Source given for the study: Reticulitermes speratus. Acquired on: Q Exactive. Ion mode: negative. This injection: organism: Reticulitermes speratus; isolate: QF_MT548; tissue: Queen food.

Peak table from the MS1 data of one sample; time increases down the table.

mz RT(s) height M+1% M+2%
498.788 2950 1.9e4 - -
539.790 2950 1.6e4 - -
286.855 2966 1.9e4 - -
539.791 2970 1.2e4 - -
511.795 3005 6.3e4 27 -
498.789 3005 5.2e4 - -
553.843 3005 5.0e4 21 58
352.856 3005 5.0e4 - -
539.791 3005 4.8e4 36 -
553.746 3005 4.1e4 - -
656.719 3005 3.4e4 29 -
496.793 3005 3.2e4 - -
497.791 3005 3.0e4 - -
467.789 3005 2.7e4 - -
465.790 3005 2.5e4 - -
537.772 3005 1.8e4 - -
543.785 3005 1.8e4 - -
660.714 3005 1.8e4 - -
483.836 3005 1.6e4 - -
571.889 3005 1.6e4 - -
479.745 3005 1.6e4 - -
515.791 3005 1.6e4 - -
595.758 3005 1.6e4 - -
568.776 3005 1.5e4 - -
509.801 3005 1.4e4 28 -
586.746 3005 1.2e4 - -
529.805 3005 1.2e4 - -
533.778 3005 1.1e4 - -
535.795 3005 1.0e4 - -
441.789 3005 9.7e3 - -
551.848 3005 9.1e3 - -
637.709 3005 8.7e3 - -
350.860 3005 8.2e3 - -
551.848 3028 9.8e3 - -
511.795 3030 9.3e4 22 10
352.856 3030 8.0e4 - -
553.843 3030 6.4e4 22 60
498.789 3030 5.9e4 16 -
553.746 3030 4.6e4 - -
497.791 3030 4.1e4 - -
